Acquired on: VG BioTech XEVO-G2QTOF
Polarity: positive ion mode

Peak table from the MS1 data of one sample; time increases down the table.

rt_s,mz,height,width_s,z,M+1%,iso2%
281,459.311,6.5e2,3,-,-,-
281,171.102,7.7e2,2,-,-,-
281,458.214,6.2e2,2,-,-,-
282,552.245,1.1e3,2,-,-,-
282,569.242,7.8e2,3,-,-,-
282,203.180,7.7e2,4,-,-,-
282,221.191,7.0e2,4,-,-,-
282,451.238,1.0e3,2,-,-,-
282,469.257,9.3e2,2,-,-,-
282,143.071,9.1e2,3,-,-,-
283,365.144,1.4e3,3,-,-,-
283,487.274,7.3e2,2,-,-,-
283,409.168,9.4e2,3,-,-,-
283,719.324,8.1e2,4,-,-,-
283,327.232,7.7e2,3,-,-,-
283,342.151,6.4e2,2,1,21,-
283,435.252,8.9e2,4,-,-,-
283,201.164,9.4e2,1,-,-,-
283,267.176,8.2e2,1,-,-,-
283,345.246,7.9e2,1,-,-,-
283,123.117,7.6e2,2,-,-,-
283,239.201,6.5e2,1,-,-,-
283,342.155,6.4e2,1,-,-,-
284,451.234,8.4e2,3,-,-,-
284,147.118,6.6e2,4,-,-,-
284,640.279,6.3e2,2,-,-,-
284,552.232,1.1e3,1,-,-,-
284,455.271,7.0e2,1,-,-,-
284,754.345,1.4e3,1,-,-,-
284,381.138,9.0e2,3,-,-,-
284,567.223,8.0e2,1,-,-,-
284,165.128,7.8e2,4,-,-,-
284,549.218,6.6e2,1,-,-,-
284,209.154,1.4e3,3,-,-,-
284,590.274,8.8e2,1,-,-,-
284,607.377,8.4e2,1,-,-,-
284,574.287,6.4e2,1,-,-,-
285,421.187,1.4e3,2,-,-,-
285,219.175,6.4e2,6,-,-,-
285,135.081,1.1e3,3,-,-,-
285,724.361,8.3e2,3,-,-,-
285,502.268,8.1e2,2,-,-,-
285,425.308,1.3e3,1,-,-,-
285,437.258,6.8e2,1,-,-,-
285,194.118,1.7e3,3,-,-,-
285,607.367,1.3e3,3,1,32,-
285,133.102,1.1e3,2,-,-,-
285,458.209,9.7e2,3,-,-,-
285,367.123,6.8e2,1,-,-,-
285,426.307,8.7e2,1,-,-,-
285,705.346,7.7e2,2,-,-,-
286,765.370,2.2e3,3,-,-,-
286,177.054,8.0e2,1,-,-,-
286,435.253,8.0e2,1,-,-,-
286,455.266,1.9e3,3,-,-,-
286,518.325,8.8e2,1,-,-,-
286,421.273,2.3e3,1,-,-,-
286,1152.546,1.4e3,2,-,-,-
286,443.314,1.2e3,2,-,-,-
286,177.056,6.9e2,3,-,-,-
286,425.305,2.2e3,3,-,-,-
286,205.072,1.6e3,3,-,-,-
286,187.061,1.2e3,3,-,-,-
286,606.271,9.5e2,0,-,-,-
286,723.357,2.2e3,3,-,-,-
286,407.295,1.8e3,3,-,-,-
286,127.040,1.1e3,2,-,-,-
286,454.268,9.0e2,1,-,-,-
286,551.227,7.4e2,1,1,30,-
286,437.253,6.3e2,1,-,-,-
286,187.097,1.2e3,3,-,-,-
286,570.245,9.3e2,2,-,-,-
286,517.313,9.2e2,1,-,-,-
286,1137.560,6.8e2,2,-,-,-
286,209.151,6.8e2,1,-,-,-
286,1174.505,6.8e2,1,-,-,-
287,1151.548,2.0e3,2,-,-,-
287,989.493,1.3e3,3,1,46,16
287,1369.620,9.0e2,2,1,94,47
287,785.380,7.2e2,1,-,-,-
287,487.270,1.3e3,4,-,-,-
287,435.253,9.3e2,2,1,33,-
287,766.366,7.1e2,1,-,-,-
287,489.285,1.6e3,3,1,22,-
287,1173.490,8.4e2,2,-,-,-
287,551.234,7.5e2,2,-,-,-
287,425.298,1.2e3,1,-,-,-
287,367.125,1.2e3,1,-,-,-
287,454.259,6.4e2,1,-,-,-
287,151.076,1.2e3,3,-,-,-
287,472.279,8.8e2,3,-,-,-
287,123.081,7.4e2,3,-,-,-
287,469.258,6.3e2,1,-,-,-
287,1333.513,1.4e3,2,-,-,-
287,407.262,6.3e2,1,-,-,-
287,329.248,1.6e3,4,-,-,-
287,451.239,9.0e2,1,-,-,-
287,405.271,7.7e2,1,-,-,-
287,459.306,2.3e3,2,-,-,-
287,311.237,1.5e3,4,-,-,-
287,1333.843,9.2e2,3,-,-,-
287,533.229,7.5e2,2,-,-,-
287,999.886,7.4e2,1,-,-,-
287,425.271,6.7e2,3,1,34,-
287,459.299,2.0e3,1,-,-,-
288,575.401,1.2e3,1,-,-,-
288,783.364,1.2e3,1,-,-,-
288,610.315,1.0e3,3,1,45,21
288,1225.611,1.0e3,2,1,81,-
288,1000.137,8.3e2,3,2,67,-
288,472.268,6.6e2,1,-,-,-
288,590.278,1.3e3,3,1,42,-
288,592.293,1.2e3,2,-,-,-
288,539.374,9.8e2,2,1,41,-
288,1000.386,7.7e2,3,-,-,-
288,1173.515,6.5e2,1,-,-,-
288,737.448,6.2e2,1,-,-,-
288,460.316,9.0e2,2,-,-,-
288,253.194,8.5e2,2,-,-,-
288,1332.838,8.1e2,2,3,140,-
288,591.391,8.8e2,3,1,38,-
288,378.328,8.6e2,1,-,-,-
288,576.401,6.9e2,2,-,-,-
288,454.267,6.8e2,1,-,-,-
288,393.315,6.6e2,3,-,-,-
288,572.264,9.4e2,2,1,30,-
288,397.346,1.5e3,3,-,-,-
288,413.342,1.4e3,3,1,34,-
288,411.327,8.8e2,2,1,29,-
288,609.292,1.3e3,2,-,-,-
288,271.205,1.1e3,3,1,26,-
288,1332.847,1.1e3,3,-,-,-
288,209.154,1.0e3,3,-,-,-
288,380.338,1.0e3,1,-,-,-
288,378.323,8.2e2,2,-,-,-
288,611.303,6.4e2,2,1,49,-
288,575.394,1.9e3,2,-,-,-
288,441.298,1.6e3,1,1,31,-
288,588.254,7.8e2,1,-,-,-
288,681.303,7.1e2,1,1,46,-
289,423.288,1.5e3,5,1,38,-
289,457.210,1.3e3,2,-,-,-
289,295.243,1.2e3,2,-,-,-
289,325.115,1.0e3,2,-,-,-
289,253.196,8.6e2,2,-,-,-
289,123.117,1.0e3,3,-,-,-
289,737.445,7.6e2,2,-,-,-
289,314.257,7.4e2,2,-,-,-
289,934.521,7.2e2,1,-,-,-
289,588.272,6.7e2,1,-,-,-
289,805.319,1.3e3,3,-,-,-
289,570.252,8.7e2,3,-,-,-
289,459.299,1.2e3,1,-,-,-
289,440.198,1.2e3,1,-,-,-
289,721.332,6.6e2,3,-,-,-
289,569.245,9.7e2,1,-,-,-
289,380.334,7.1e2,1,-,-,-
290,122.027,9.3e2,3,-,-,-
290,420.184,1.7e3,3,-,-,-
290,588.261,1.4e3,2,1,33,-
290,125.097,8.4e2,4,-,-,-
290,281.154,6.4e2,2,-,-,-
290,681.309,6.3e2,1,-,-,-
290,396.336,7.1e2,1,-,-,-
290,549.210,1.3e3,2,-,-,-
290,300.170,6.4e2,1,-,-,-
290,805.309,6.2e2,2,-,-,-
290,459.306,1.2e3,2,-,-,-
290,327.234,7.7e2,3,-,-,-
291,203.180,9.3e2,1,-,-,-
291,201.164,8.7e2,6,-,-,-
291,583.219,7.8e2,1,-,-,-
291,457.295,1.6e3,3,-,-,-
291,441.299,1.6e3,3,-,-,-
291,327.229,8.0e2,1,-,-,-
291,787.302,1.3e3,1,1,65,-
291,603.351,1.0e3,1,-,-,-
291,191.143,1.5e3,3,-,-,-
291,787.310,1.4e3,1,1,61,-
291,783.388,1.3e3,1,-,-,-
291,574.279,6.5e2,1,-,-,-
291,175.150,6.4e2,0,-,-,-
291,181.123,6.4e2,2,-,-,-
291,439.284,1.2e3,4,-,-,-
292,421.271,1.1e3,2,1,42,-
292,283.170,8.1e2,5,-,-,-
292,517.314,7.5e2,3,-,-,-
292,423.283,1.2e3,1,-,-,-
292,537.253,8.2e2,1,-,-,-
292,175.147,9.1e2,1,-,-,-
292,421.277,1.1e3,1,1,32,-
292,432.217,6.8e2,1,-,-,-
292,455.261,6.6e2,2,-,-,-
292,497.177,1.5e3,3,-,-,-
292,583.219,1.1e3,1,-,-,-
292,423.290,1.1e3,1,-,-,-
292,537.246,7.1e2,1,-,-,-
292,432.224,6.6e2,1,-,-,-
293,135.117,1.4e3,3,-,-,-
293,583.236,7.3e2,1,-,-,-
